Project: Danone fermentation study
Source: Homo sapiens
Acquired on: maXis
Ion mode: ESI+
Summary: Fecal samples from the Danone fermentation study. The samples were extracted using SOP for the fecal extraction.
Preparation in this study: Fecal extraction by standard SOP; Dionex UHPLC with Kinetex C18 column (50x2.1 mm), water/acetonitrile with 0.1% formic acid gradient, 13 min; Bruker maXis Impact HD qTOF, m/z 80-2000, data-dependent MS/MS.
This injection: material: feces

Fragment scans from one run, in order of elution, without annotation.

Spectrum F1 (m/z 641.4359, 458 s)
|mass|int|
|---|---|
|117.0902|30|
|119.0814|30|
|148.1211|27|
|175.1361|46|
|215.1309|34|
|261.1076|32|
|326.2183|28|
|621.4058|34|
|630.4448|34|
|638.4315|32|
|638.9560|104|
|639.4108|81|
|639.4621|130|
|641.4376|999|

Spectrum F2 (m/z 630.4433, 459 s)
|mass|int|
|---|---|
|117.0902|999|
|118.0978|116|
|175.1303|280|
|186.1253|172|
|215.1447|254|
|233.1788|156|
|273.1886|288|
|331.2182|138|
|505.3332|124|
|627.3168|118|
|627.4263|218|
|627.4752|124|
|628.4746|150|
|630.4403|192|

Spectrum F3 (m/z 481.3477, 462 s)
|mass|int|
|---|---|
|117.0900|18|
|161.0956|22|
|225.0453|20|
|255.2103|19|
|280.1909|21|
|297.0839|24|
|299.0642|19|
|425.3489|24|
|441.3524|18|
|464.3712|21|
|478.3564|43|
|479.3071|41|
|479.3427|42|
|481.3468|999|

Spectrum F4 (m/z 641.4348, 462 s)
|mass|int|
|---|---|
|175.1293|49|
|227.1248|59|
|244.1629|82|
|249.1833|63|
|325.2001|111|
|331.2216|49|
|337.1126|62|
|357.2923|69|
|365.1450|44|
|465.3088|46|
|638.5063|50|
|639.4446|153|
|639.4749|160|
|641.4396|999|

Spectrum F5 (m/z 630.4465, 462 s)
|mass|int|
|---|---|
|81.0302|309|
|101.0712|165|
|115.0764|207|
|117.0891|732|
|118.0954|168|
|185.1134|168|
|186.1233|999|
|215.1426|174|
|244.1677|339|
|273.1792|165|
|389.2571|168|
|447.2890|216|
|627.4448|468|
|628.4603|225|

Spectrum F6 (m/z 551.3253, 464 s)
|mass|int|
|---|---|
|169.1013|17|
|322.2206|15|
|421.1966|15|
|449.2464|44|
|451.2710|29|
|477.2410|31|
|477.3568|17|
|495.2670|34|
|532.4071|14|
|548.3755|19|
|549.3073|62|
|549.3789|59|
|549.4309|20|
|551.3192|999|

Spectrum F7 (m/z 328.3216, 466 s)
|mass|int|
|---|---|
|83.0726|91|
|84.0861|165|
|86.0572|156|
|95.0835|94|
|97.1005|173|
|133.0595|85|
|135.1194|91|
|217.1859|94|
|310.3102|103|
|326.1833|132|
|326.2075|141|
|326.2461|97|
|326.3755|106|
|328.3237|999|

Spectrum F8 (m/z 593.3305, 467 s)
|mass|int|
|---|---|
|87.0396|38|
|233.1776|30|
|279.2248|38|
|310.3083|114|
|391.2155|31|
|483.2716|32|
|537.2677|88|
|538.2771|41|
|539.2633|44|
|559.4550|38|
|590.3875|37|
|591.3245|134|
|591.4006|86|
|593.3301|999|

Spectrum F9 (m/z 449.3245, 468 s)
|mass|int|
|---|---|
|100.0807|80|
|135.1182|58|
|166.1642|62|
|173.1305|60|
|247.2480|60|
|395.3904|62|
|407.0632|55|
|414.3355|64|
|446.3352|58|
|447.2851|131|
|447.3165|113|
|447.3520|88|
|447.3881|71|
|449.3227|999|

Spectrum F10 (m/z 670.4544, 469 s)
|mass|int|
|---|---|
|101.0944|40|
|117.0901|71|
|175.1351|31|
|186.1238|87|
|233.1765|70|
|273.1871|45|
|283.2610|36|
|360.2653|33|
|660.4647|34|
|667.4570|67|
|667.5104|133|
|667.9705|60|
|668.4977|90|
|670.4560|999|

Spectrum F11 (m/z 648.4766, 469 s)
|mass|int|
|---|---|
|115.0770|98|
|117.0899|379|
|147.1102|66|
|166.1265|93|
|173.1156|62|
|175.1289|315|
|191.1410|59|
|204.1549|85|
|233.1722|71|
|262.7115|59|
|309.1780|62|
|337.1038|999|
|338.1051|126|
|646.4598|68|

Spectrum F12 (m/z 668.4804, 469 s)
|mass|int|
|---|---|
|117.0890|346|
|133.0802|216|
|175.1332|507|
|215.1436|382|
|233.1742|397|
|244.1667|452|
|273.1815|402|
|337.1084|251|
|563.3857|211|
|653.5258|261|
|659.9679|382|
|665.4397|266|
|666.4646|226|
|668.4835|999|

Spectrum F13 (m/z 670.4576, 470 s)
|mass|int|
|---|---|
|117.0923|53|
|175.1344|38|
|186.1225|42|
|215.1443|63|
|244.1651|45|
|283.2547|29|
|302.2106|64|
|659.4691|60|
|667.4207|30|
|667.4621|43|
|667.5076|117|
|667.9733|75|
|668.4925|131|
|670.4569|999|

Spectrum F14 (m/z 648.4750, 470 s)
|mass|int|
|---|---|
|101.0937|45|
|115.0742|63|
|117.0898|268|
|137.1068|63|
|146.1107|42|
|175.1321|224|
|204.1519|56|
|233.1749|114|
|262.2022|41|
|291.2212|94|
|337.1051|999|
|338.1049|65|
|645.4272|39|
|645.4733|46|

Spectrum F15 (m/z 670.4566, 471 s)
|mass|int|
|---|---|
|117.0880|65|
|157.1050|27|
|175.1190|20|
|215.1406|21|
|244.1638|34|
|273.1909|27|
|447.2926|21|
|621.4043|25|
|667.3836|37|
|667.5130|67|
|667.9825|45|
|668.4834|61|
|668.5132|56|
|670.4596|999|

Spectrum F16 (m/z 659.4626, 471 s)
|mass|int|
|---|---|
|117.0905|999|
|175.1348|458|
|186.1231|758|
|215.1433|675|
|233.1737|456|
|244.1716|265|
|273.1782|180|
|313.2009|158|
|331.2104|180|
|389.2596|164|
|447.2937|202|
|505.3326|177|
|656.5267|289|
|657.4409|280|

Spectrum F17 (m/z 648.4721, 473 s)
|mass|int|
|---|---|
|99.0796|73|
|108.0848|184|
|117.0901|457|
|137.1034|112|
|166.1272|287|
|175.1326|269|
|204.1516|153|
|207.0022|85|
|233.1735|205|
|291.2162|112|
|337.1046|999|
|338.1042|111|
|645.4840|126|
|646.4159|83|

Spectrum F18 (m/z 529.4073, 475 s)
|mass|int|
|---|---|
|104.9125|22|
|111.0792|17|
|129.0563|18|
|207.1349|17|
|302.7931|18|
|306.0901|17|
|342.2065|25|
|407.3260|20|
|456.8590|23|
|495.3425|25|
|509.3833|29|
|526.4191|22|
|527.3908|39|
|529.4078|999|

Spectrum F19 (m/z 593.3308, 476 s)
|mass|int|
|---|---|
|181.1218|56|
|184.2129|68|
|199.1425|69|
|257.0280|94|
|310.3109|116|
|327.3462|75|
|537.2700|107|
|559.4705|146|
|573.4586|83|
|575.4535|59|
|591.3979|140|
|591.4133|142|
|591.4827|91|
|593.3286|999|

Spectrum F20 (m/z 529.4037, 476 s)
|mass|int|
|---|---|
|109.1015|98|
|142.0837|74|
|147.0720|60|
|149.1364|77|
|175.1469|58|
|186.1270|88|
|249.1863|86|
|278.2212|72|
|323.1810|67|
|485.3640|64|
|526.4201|86|
|526.4669|62|
|527.3646|62|
|529.4033|999|

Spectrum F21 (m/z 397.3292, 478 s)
|mass|int|
|---|---|
|143.0766|21|
|156.0137|23|
|157.1064|21|
|159.1101|29|
|164.1489|41|
|281.1419|22|
|337.1062|59|
|361.3407|28|
|362.2722|25|
|380.3470|28|
|381.3499|42|
|395.2969|25|
|395.3681|113|
|397.3281|999|

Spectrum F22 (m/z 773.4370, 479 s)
|mass|int|
|---|---|
|133.0845|41|
|337.1042|252|
|445.3062|28|
|457.3107|35|
|459.3237|999|
|460.2093|25|
|460.3250|366|
|461.3280|68|
|477.3339|33|
|610.5100|27|
|754.6022|30|
|769.5383|66|
|771.5445|25|
|773.4484|38|

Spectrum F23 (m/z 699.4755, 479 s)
|mass|int|
|---|---|
|117.0899|159|
|142.9843|48|
|273.1787|51|
|379.3603|67|
|459.3283|146|
|540.4611|63|
|543.0804|58|
|661.5080|58|
|688.4855|76|
|689.0124|60|
|697.0015|55|
|697.4387|67|
|697.5042|94|
|699.4759|999|

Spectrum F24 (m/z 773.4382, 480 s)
|mass|int|
|---|---|
|337.1034|259|
|338.1088|31|
|459.3239|999|
|460.3288|270|
|461.3309|83|
|771.5892|24|
|773.4379|40|

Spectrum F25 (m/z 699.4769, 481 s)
|mass|int|
|---|---|
|99.0788|24|
|175.1335|101|
|186.1274|31|
|273.1854|32|
|337.1057|35|
|389.2699|27|
|459.3228|63|
|645.9304|24|
|688.4851|56|
|688.9855|41|
|696.4130|28|
|696.9996|144|
|697.4998|92|
|699.4766|999|

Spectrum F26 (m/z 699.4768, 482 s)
|mass|int|
|---|---|
|99.0811|63|
|117.0883|91|
|175.1350|32|
|186.1238|65|
|244.1656|49|
|273.1898|53|
|302.2068|42|
|505.3340|58|
|621.4135|31|
|688.9917|59|
|696.9952|146|
|697.4342|43|
|697.5041|170|
|699.4771|999|

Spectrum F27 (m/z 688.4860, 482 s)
|mass|int|
|---|---|
|81.0298|247|
|115.0726|333|
|117.0901|999|
|157.1045|437|
|175.1312|429|
|176.1439|198|
|215.1449|466|
|233.1723|437|
|244.1611|250|
|273.1840|445|
|389.2503|268|
|505.3351|229|
|679.4727|216|
|685.5089|193|

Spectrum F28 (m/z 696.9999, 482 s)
|mass|int|
|---|---|
|81.0296|171|
|117.0892|391|
|175.1337|306|
|186.1242|254|
|244.1688|131|
|273.1869|164|
|331.2275|264|
|349.1809|142|
|680.4647|127|
|688.4987|154|
|688.9918|320|
|694.5263|160|
|695.4818|139|
|697.0057|999|

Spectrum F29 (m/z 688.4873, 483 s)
|mass|int|
|---|---|
|99.0793|208|
|117.0899|999|
|157.1064|220|
|175.1315|697|
|186.1232|996|
|206.1400|220|
|233.1755|345|
|244.1678|742|
|273.1844|254|
|291.2144|271|
|302.2083|231|
|389.2554|277|
|679.4602|243|
|688.4971|294|

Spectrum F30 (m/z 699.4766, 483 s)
|mass|int|
|---|---|
|117.0869|57|
|175.1329|35|
|215.1451|61|
|233.1763|25|
|273.1885|28|
|311.2941|65|
|331.2292|23|
|337.0979|25|
|447.2913|39|
|563.3806|32|
|688.4734|27|
|696.9943|58|
|697.4977|75|
|699.4783|999|

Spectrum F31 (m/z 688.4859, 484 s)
|mass|int|
|---|---|
|81.0297|222|
|101.0952|279|
|117.0898|999|
|175.1305|580|
|186.1253|646|
|215.1476|836|
|233.1747|384|
|244.1682|635|
|273.1848|390|
|389.2518|222|
|447.2842|308|
|563.3785|403|
|621.4221|319|
|685.4831|185|

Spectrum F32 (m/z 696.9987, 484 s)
|mass|int|
|---|---|
|101.0935|298|
|117.0906|525|
|175.1342|246|
|186.1254|377|
|215.1452|276|
|233.1766|276|
|244.1718|237|
|273.1896|289|
|302.2136|450|
|505.3378|264|
|688.9874|279|
|694.5312|598|
|695.4944|255|
|697.0041|999|

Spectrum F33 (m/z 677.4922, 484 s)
|mass|int|
|---|---|
|87.0419|206|
|99.0790|287|
|108.0854|475|
|115.0768|281|
|117.0900|842|
|137.1051|379|
|175.1330|999|
|204.1539|252|
|233.1737|646|
|291.2106|310|
|337.1017|646|
|365.1362|761|
|366.1332|255|
|675.4507|333|

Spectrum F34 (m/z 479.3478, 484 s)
|mass|int|
|---|---|
|135.1178|155|
|147.1181|60|
|156.0931|85|
|221.1012|95|
|257.0042|67|
|439.3510|62|
|441.3389|118|
|461.4336|76|
|463.3284|72|
|476.3722|115|
|477.1739|65|
|477.2790|99|
|477.3312|224|
|479.3517|999|

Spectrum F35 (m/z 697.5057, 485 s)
|mass|int|
|---|---|
|87.0438|801|
|117.0882|658|
|157.1217|785|
|175.1324|840|
|186.1163|769|
|215.1431|722|
|233.1743|856|
|329.1920|460|
|389.2604|999|
|687.5098|602|
|688.9864|476|
|695.4757|745|
|695.9915|555|
|697.5074|983|

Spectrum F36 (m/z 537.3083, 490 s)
|mass|int|
|---|---|
|99.0622|39|
|143.1084|45|
|157.1257|47|
|166.1302|65|
|185.0971|57|
|223.1748|40|
|240.1969|43|
|282.2780|195|
|299.3062|42|
|407.1888|39|
|483.4396|47|
|534.3880|73|
|535.3817|111|
|537.3118|999|

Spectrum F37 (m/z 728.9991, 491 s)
|mass|int|
|---|---|
|117.0922|90|
|175.1323|93|
|233.1766|100|
|244.1638|83|
|255.1572|55|
|447.2882|57|
|725.5115|127|
|725.6245|55|
|725.9866|56|
|726.0237|69|
|726.5254|215|
|727.0249|64|
|727.4426|59|
|729.0044|999|

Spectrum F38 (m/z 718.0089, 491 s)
|mass|int|
|---|---|
|87.0425|198|
|99.0799|270|
|117.0898|999|
|175.1336|612|
|186.1229|167|
|215.1527|198|
|233.1696|182|
|291.2110|177|
|302.2076|170|
|367.1431|136|
|447.2982|182|
|505.3468|160|
|715.4886|263|
|715.5280|217|

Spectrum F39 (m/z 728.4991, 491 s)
|mass|int|
|---|---|
|115.0740|43|
|117.0891|91|
|157.1220|28|
|175.1336|42|
|215.1465|51|
|244.1632|39|
|563.3922|29|
|717.5078|27|
|724.9675|35|
|725.6115|27|
|725.8209|54|
|726.0179|109|
|726.5203|136|
|728.4968|999|

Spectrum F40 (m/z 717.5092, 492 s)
|mass|int|
|---|---|
|99.0775|173|
|117.0896|999|
|175.1301|468|
|186.1259|450|
|215.1462|460|
|233.1730|474|
|244.1635|191|
|273.1863|233|
|299.7306|173|
|331.2082|157|
|563.3843|173|
|715.4583|157|
|715.5372|253|
|717.5121|191|

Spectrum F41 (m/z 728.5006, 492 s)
|mass|int|
|---|---|
|117.0902|97|
|175.1331|80|
|186.1245|30|
|215.1472|47|
|233.1712|44|
|273.1858|47|
|331.7388|37|
|429.2852|38|
|447.3021|36|
|724.9764|47|
|725.5013|40|
|726.0249|207|
|726.5250|110|
|728.4991|999|

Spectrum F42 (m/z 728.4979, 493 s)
|mass|int|
|---|---|
|117.0893|90|
|175.1310|42|
|186.1285|43|
|233.1743|80|
|244.1626|32|
|447.2919|23|
|505.3400|34|
|621.4296|23|
|679.4540|23|
|717.5107|33|
|725.5460|49|
|726.0215|125|
|726.5197|100|
|728.4998|999|

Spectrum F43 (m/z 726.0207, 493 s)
|mass|int|
|---|---|
|117.0902|500|
|175.1324|606|
|244.1671|319|
|273.1862|427|
|291.2209|191|
|505.3329|199|
|603.4044|173|
|717.5124|185|
|723.3970|273|
|723.6004|290|
|724.3990|201|
|724.4587|290|
|724.5112|265|
|726.0209|999|

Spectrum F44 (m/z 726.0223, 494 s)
|mass|int|
|---|---|
|99.0794|227|
|117.0899|454|
|175.1332|446|
|186.1215|268|
|233.1757|257|
|273.1855|240|
|331.2300|257|
|621.3219|273|
|722.5851|300|
|723.3873|440|
|723.5876|314|
|724.3978|281|
|724.4656|341|
|726.0228|999|

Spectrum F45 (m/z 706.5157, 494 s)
|mass|int|
|---|---|
|101.0963|232|
|108.0856|336|
|115.0736|288|
|117.0903|658|
|137.1042|208|
|157.1191|271|
|175.1313|999|
|204.1539|447|
|233.1755|539|
|291.2140|234|
|349.2549|244|
|365.1349|613|
|651.3341|260|
|703.6307|401|

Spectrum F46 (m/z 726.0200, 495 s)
|mass|int|
|---|---|
|117.0893|392|
|175.1306|337|
|186.1236|188|
|215.1463|256|
|233.1774|205|
|244.1642|170|
|273.1891|182|
|718.0138|203|
|722.5911|151|
|723.3917|812|
|723.5881|153|
|724.3895|286|
|724.4649|162|
|726.0197|999|

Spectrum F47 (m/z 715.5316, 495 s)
|mass|int|
|---|---|
|81.0297|174|
|99.0786|318|
|115.0766|249|
|117.0900|999|
|175.1303|402|
|186.1240|514|
|215.1451|476|
|233.1760|471|
|244.1667|409|
|273.1853|452|
|389.2551|257|
|447.2983|319|
|712.5467|180|
|713.5252|270|

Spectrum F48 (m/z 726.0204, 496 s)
|mass|int|
|---|---|
|87.0421|177|
|99.0779|213|
|117.0905|839|
|137.1049|169|
|175.1320|395|
|233.1785|238|
|389.2431|172|
|564.3704|181|
|679.4564|178|
|723.3959|814|
|723.5419|193|
|724.3961|363|
|724.4694|234|
|726.0262|999|

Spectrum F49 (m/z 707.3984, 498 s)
|mass|int|
|---|---|
|108.0849|52|
|115.0732|42|
|117.0900|70|
|175.1316|110|
|204.1557|50|
|233.1757|59|
|291.2180|38|
|337.1052|75|
|365.1401|103|
|577.2569|31|
|651.3376|64|
|705.4539|30|
|705.4982|27|
|707.3991|999|

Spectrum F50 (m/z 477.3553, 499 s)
|mass|int|
|---|---|
|95.0832|37|
|109.1031|19|
|132.0868|21|
|149.0928|22|
|189.0945|18|
|221.1984|16|
|287.9560|17|
|413.2435|17|
|441.3539|25|
|459.7149|17|
|462.4071|17|
|464.3022|27|
|475.3759|41|
|477.3554|999|

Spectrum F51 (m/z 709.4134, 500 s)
|mass|int|
|---|---|
|115.0728|19|
|117.0892|32|
|337.1062|116|
|365.1294|49|
|393.2986|22|
|579.2774|28|
|651.3384|32|
|653.3491|55|
|654.3640|18|
|706.4905|22|
|706.5494|22|
|707.3975|544|
|707.4806|56|
|709.4155|999|

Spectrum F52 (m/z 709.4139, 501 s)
|mass|int|
|---|---|
|117.0937|18|
|175.1323|56|
|233.1748|19|
|337.1034|47|
|365.1361|110|
|366.1393|24|
|475.2053|17|
|579.2770|21|
|651.3389|55|
|653.3466|44|
|707.3951|579|
|707.4803|86|
|707.5640|29|
|709.4105|999|

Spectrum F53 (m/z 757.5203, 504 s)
|mass|int|
|---|---|
|117.0904|33|
|175.1317|64|
|186.1217|22|
|233.1717|15|
|244.1641|40|
|273.1897|23|
|365.1382|20|
|389.2488|17|
|505.3388|30|
|746.5272|26|
|754.5519|36|
|755.0403|137|
|755.5486|163|
|757.5195|999|

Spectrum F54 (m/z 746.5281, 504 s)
|mass|int|
|---|---|
|81.0292|427|
|117.0891|999|
|157.1194|264|
|175.1338|559|
|186.1244|656|
|215.1449|505|
|233.1761|457|
|244.1652|415|
|273.1836|388|
|302.2058|356|
|389.2565|265|
|447.2948|285|
|679.4631|328|
|744.8447|624|

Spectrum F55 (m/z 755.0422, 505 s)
|mass|int|
|---|---|
|117.0902|465|
|175.1326|254|
|215.1504|187|
|244.1675|178|
|273.1882|170|
|331.2233|219|
|365.1331|232|
|447.2913|353|
|505.3363|234|
|563.3783|200|
|621.4181|176|
|747.0269|251|
|753.5374|333|
|755.0411|999|

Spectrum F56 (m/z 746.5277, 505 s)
|mass|int|
|---|---|
|99.0792|274|
|117.0899|999|
|175.1333|811|
|186.1249|536|
|215.1456|442|
|233.1748|515|
|244.1654|852|
|273.1886|476|
|302.2075|339|
|389.2510|303|
|447.2932|457|
|505.3344|341|
|563.3837|280|
|744.8439|647|

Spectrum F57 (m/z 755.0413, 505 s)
|mass|int|
|---|---|
|117.0900|225|
|157.0994|225|
|233.1773|270|
|331.2131|162|
|389.2495|313|
|447.2927|185|
|505.3326|256|
|563.3773|324|
|622.4207|149|
|746.5219|227|
|752.4445|148|
|752.5457|143|
|753.5406|390|
|755.0407|999|

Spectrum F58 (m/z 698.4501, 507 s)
|mass|int|
|---|---|
|87.0421|349|
|99.0788|34|
|101.0720|57|
|200.1225|65|
|203.1255|40|
|229.1452|57|
|258.1643|61|
|313.7241|29|
|675.4412|52|
|695.5373|186|
|695.9746|314|
|696.4675|229|
|696.5447|46|
|698.4514|999|

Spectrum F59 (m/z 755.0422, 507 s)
|mass|int|
|---|---|
|117.0896|398|
|186.1244|204|
|215.1434|185|
|244.1663|200|
|273.1862|225|
|447.2934|337|
|457.3241|155|
|505.3374|210|
|563.3805|155|
|621.4217|299|
|679.4554|192|
|751.5267|172|
|752.5567|180|
|755.0413|999|

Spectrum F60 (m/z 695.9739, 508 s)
|mass|int|
|---|---|
|87.0417|832|
|117.0895|175|
|145.0861|183|
|185.1570|80|
|200.1200|142|
|203.1269|215|
|229.1388|97|
|258.1620|141|
|261.1454|80|
|287.1823|124|
|632.0328|86|
|693.4902|279|
|694.0093|166|
|695.9780|999|

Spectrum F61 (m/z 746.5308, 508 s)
|mass|int|
|---|---|
|101.0952|246|
|115.0750|333|
|117.0890|761|
|157.1064|163|
|175.1327|257|
|186.1229|216|
|233.1750|353|
|244.1629|321|
|273.1866|332|
|302.2094|201|
|467.3038|152|
|505.3347|202|
|743.5298|149|
|744.8454|999|

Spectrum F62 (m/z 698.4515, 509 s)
|mass|int|
|---|---|
|87.0422|156|
|117.0884|71|
|184.0736|54|
|203.1227|49|
|229.1424|49|
|258.1621|32|
|540.4577|32|
|675.4457|61|
|695.5353|105|
|695.8625|43|
|695.9702|434|
|696.4778|245|
|696.5814|38|
|698.4521|999|

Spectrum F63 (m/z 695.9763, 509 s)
|mass|int|
|---|---|
|81.0342|132|
|87.0422|999|
|200.1191|111|
|203.1291|169|
|221.1365|111|
|258.1622|134|
|273.1973|105|
|316.2023|115|
|475.2831|105|
|533.3284|102|
|692.4770|219|
|693.5079|422|
|693.9881|113|
|695.9707|993|

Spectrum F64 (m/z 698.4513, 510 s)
|mass|int|
|---|---|
|81.0324|48|
|87.0425|162|
|184.0748|41|
|200.1208|50|
|203.1246|52|
|374.2456|54|
|397.2911|47|
|675.9385|44|
|695.4429|47|
|695.5430|89|
|695.9741|321|
|696.4786|257|
|696.5445|89|
|698.4490|999|

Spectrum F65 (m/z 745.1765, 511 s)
|mass|int|
|---|---|
|99.0790|250|
|115.0743|276|
|117.0890|355|
|175.1320|463|
|215.1448|229|
|233.1721|189|
|244.1654|252|
|505.3334|184|
|741.5418|252|
|742.4959|582|
|742.9942|211|
|743.1819|258|
|743.5110|458|
|745.1799|999|

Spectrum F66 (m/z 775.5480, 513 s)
|mass|int|
|---|---|
|81.0267|155|
|117.0887|999|
|175.1311|659|
|186.1220|257|
|215.1434|266|
|233.1717|363|
|244.1659|263|
|273.1865|254|
|331.2077|155|
|337.0997|171|
|365.1404|157|
|371.2409|166|
|447.2891|233|
|773.5762|171|

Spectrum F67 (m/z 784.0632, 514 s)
|mass|int|
|---|---|
|117.0904|302|
|175.1313|291|
|243.2133|232|
|260.2373|211|
|302.2102|223|
|505.3352|213|
|588.5334|335|
|589.5358|273|
|606.5482|209|
|750.5834|394|
|751.5916|193|
|780.4620|218|
|781.5813|289|
|784.0632|999|

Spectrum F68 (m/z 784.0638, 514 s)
|mass|int|
|---|---|
|81.0292|176|
|117.0910|253|
|175.1328|155|
|186.1221|101|
|215.1430|157|
|233.1735|145|
|260.2427|176|
|302.2043|114|
|588.5280|209|
|621.4170|142|
|679.4722|112|
|750.5841|262|
|781.5802|246|
|784.0641|999|

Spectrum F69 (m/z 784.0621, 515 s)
|mass|int|
|---|---|
|117.0894|369|
|175.1296|293|
|233.1752|142|
|244.1665|128|
|273.1824|188|
|365.1358|159|
|389.2458|125|
|447.2919|185|
|563.3753|139|
|621.4271|172|
|679.4554|234|
|776.0493|146|
|781.5671|213|
|784.0620|999|

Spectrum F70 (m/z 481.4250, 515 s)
|mass|int|
|---|---|
|111.1202|61|
|139.1000|59|
|139.1509|68|
|151.1129|74|
|183.1762|66|
|204.1804|83|
|239.1516|72|
|245.2191|63|
|326.3210|74|
|441.3047|70|
|443.3331|127|
|479.2636|72|
|479.3662|81|
|481.4234|999|

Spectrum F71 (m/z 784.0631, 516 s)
|mass|int|
|---|---|
|117.0897|706|
|175.1321|235|
|215.1451|192|
|244.1678|198|
|365.1336|203|
|389.2543|288|
|447.2953|234|
|505.3338|259|
|563.3759|318|
|588.5301|174|
|621.4209|282|
|750.6056|183|
|781.5839|353|
|784.0633|999|

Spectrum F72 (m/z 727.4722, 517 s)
|mass|int|
|---|---|
|81.0311|43|
|87.0429|158|
|99.0795|90|
|108.0839|78|
|117.0894|127|
|175.1317|134|
|195.1483|42|
|203.1244|44|
|229.1427|43|
|233.1736|47|
|704.4683|42|
|724.9964|394|
|725.4955|366|
|727.4742|999|

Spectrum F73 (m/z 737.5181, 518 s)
|mass|int|
|---|---|
|117.0896|987|
|157.1040|543|
|157.1213|681|
|175.1300|999|
|186.1246|566|
|233.1732|674|
|267.1803|555|
|305.8712|727|
|447.2912|781|
|467.3055|639|
|505.3325|888|
|525.8615|528|
|554.3683|685|
|735.4545|953|

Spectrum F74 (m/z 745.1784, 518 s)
|mass|int|
|---|---|
|101.0968|81|
|117.0896|176|
|175.1297|113|
|186.1274|113|
|273.1870|92|
|389.2524|98|
|438.2838|85|
|447.2930|82|
|467.3089|94|
|737.5083|185|
|743.1721|86|
|743.2070|82|
|743.5278|270|
|745.1788|999|

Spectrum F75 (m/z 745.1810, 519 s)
|mass|int|
|---|---|
|99.0776|61|
|115.0747|58|
|117.0900|63|
|175.1329|89|
|186.1229|70|
|215.1445|59|
|233.1730|56|
|380.2451|67|
|447.2941|81|
|467.3116|71|
|621.4127|57|
|743.1954|145|
|743.5290|249|
|745.1804|999|

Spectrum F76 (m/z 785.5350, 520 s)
|mass|int|
|---|---|
|117.0900|105|
|175.1301|80|
|233.1739|92|
|273.1850|68|
|337.1056|120|
|365.1359|387|
|389.2534|102|
|471.3022|112|
|505.3379|75|
|563.3812|73|
|775.5378|77|
|783.0597|69|
|783.5844|243|
|785.5356|999|

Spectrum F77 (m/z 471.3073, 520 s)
|mass|int|
|---|---|
|125.0581|47|
|125.0973|23|
|125.1308|19|
|177.0779|20|
|285.2643|19|
|325.1814|19|
|337.0947|23|
|363.1875|23|
|377.2925|31|
|427.3803|23|
|431.3882|27|
|468.3792|26|
|469.3799|81|
|471.3094|999|

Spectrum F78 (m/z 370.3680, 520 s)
|mass|int|
|---|---|
|107.0840|110|
|113.0982|59|
|128.0563|59|
|128.1010|161|
|174.0026|68|
|228.2243|62|
|239.0001|62|
|247.2510|74|
|352.3648|79|
|353.3593|71|
|355.0598|82|
|368.3242|85|
|368.4224|385|
|370.3687|999|

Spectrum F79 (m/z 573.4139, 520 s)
|mass|int|
|---|---|
|167.1082|49|
|317.1721|999|
|318.1760|390|
|332.2650|40|
|337.0977|75|
|338.0987|69|
|396.3642|47|
|450.2522|50|
|557.4669|83|
|570.4553|76|
|571.3011|40|
|571.4030|128|
|571.4745|43|
|573.4150|980|

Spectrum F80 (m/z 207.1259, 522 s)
|mass|int|
|---|---|
|83.0581|35|
|124.0883|170|
|125.0684|21|
|131.0971|26|
|133.1015|15|
|137.9663|24|
|148.0858|174|
|150.0616|30|
|156.9734|22|
|165.1130|531|
|166.0795|53|
|166.1010|81|
|167.0974|50|
|207.1226|999|

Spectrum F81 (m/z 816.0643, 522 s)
|mass|int|
|---|---|
|117.0877|62|
|176.1385|37|
|215.1425|43|
|233.1734|64|
|264.2674|38|
|366.1401|39|
|471.3448|62|
|621.4215|45|
|813.0865|154|
|813.5757|208|
|814.0842|109|
|814.2499|38|
|814.5602|111|
|816.0613|999|

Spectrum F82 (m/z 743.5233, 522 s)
|mass|int|
|---|---|
|87.0417|336|
|99.0792|377|
|117.0895|670|
|175.1318|552|
|215.1461|304|
|447.2937|413|
|612.4078|266|
|621.4184|347|
|679.4634|354|
|737.5088|411|
|739.5732|286|
|740.5771|540|
|741.5839|999|
|743.5241|933|

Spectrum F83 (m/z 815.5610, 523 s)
|mass|int|
|---|---|
|117.0895|74|
|175.1317|40|
|215.1474|24|
|233.1741|41|
|244.1619|31|
|471.3451|29|
|505.3383|31|
|679.4529|24|
|737.5098|23|
|812.5737|28|
|813.0836|110|
|813.4888|25|
|813.5889|241|
|815.5612|999|

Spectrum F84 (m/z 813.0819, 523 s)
|mass|int|
|---|---|
|99.0764|222|
|117.0920|441|
|175.1280|334|
|233.1718|246|
|273.1901|180|
|291.2173|197|
|302.2120|178|
|471.3409|273|
|505.3387|241|
|563.3715|231|
|809.4716|207|
|811.1085|241|
|811.5674|339|
|813.0868|999|

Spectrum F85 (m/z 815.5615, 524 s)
|mass|int|
|---|---|
|117.0896|70|
|175.1326|45|
|215.1464|17|
|244.1698|18|
|273.1871|17|
|302.2083|36|
|355.0295|31|
|447.3007|25|
|727.4276|18|
|805.0659|20|
|812.5696|20|
|813.0809|184|
|813.5847|219|
|815.5615|999|

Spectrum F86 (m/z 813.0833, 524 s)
|mass|int|
|---|---|
|99.0786|114|
|117.0883|277|
|175.1310|172|
|186.1213|141|
|233.1762|219|
|302.2094|109|
|389.2425|154|
|447.2921|235|
|487.3127|110|
|563.3788|137|
|738.5044|113|
|809.5912|180|
|811.5776|127|
|813.0868|999|

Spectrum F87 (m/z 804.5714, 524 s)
|mass|int|
|---|---|
|81.0296|148|
|99.0798|267|
|117.0900|999|
|175.1325|446|
|186.1245|541|
|215.1448|209|
|233.1750|393|
|244.1685|267|
|273.1868|267|
|291.2177|166|
|355.0307|195|
|447.3031|172|
|745.1758|145|
|801.5610|151|

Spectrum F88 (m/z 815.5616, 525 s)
|mass|int|
|---|---|
|117.0903|36|
|175.1307|28|
|186.1246|22|
|233.1757|19|
|244.1651|18|
|331.2086|17|
|447.2973|26|
|505.3347|19|
|563.3852|18|
|805.0621|22|
|812.5753|26|
|813.0858|144|
|813.5901|173|
|815.5622|999|

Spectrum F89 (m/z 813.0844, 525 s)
|mass|int|
|---|---|
|115.0724|165|
|117.0899|478|
|175.1330|360|
|186.1229|182|
|215.1425|162|
|233.1708|162|
|273.1848|219|
|331.2309|164|
|389.2497|248|
|505.3349|270|
|563.3676|193|
|621.4313|265|
|679.4626|174|
|813.0810|999|

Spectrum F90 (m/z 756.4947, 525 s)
|mass|int|
|---|---|
|87.0425|219|
|117.0902|33|
|200.1253|35|
|337.1046|543|
|338.1075|125|
|341.1951|34|
|365.1418|35|
|503.2937|31|
|733.4893|95|
|733.9928|30|
|753.5442|75|
|754.0109|302|
|754.5158|280|
|756.4950|999|

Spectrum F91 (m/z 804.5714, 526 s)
|mass|int|
|---|---|
|99.0786|270|
|101.0948|247|
|115.0748|239|
|117.0899|999|
|175.1310|513|
|186.1258|421|
|215.1444|357|
|233.1727|338|
|244.1654|611|
|273.1854|491|
|302.2063|328|
|331.2263|216|
|389.2607|185|
|447.2904|219|
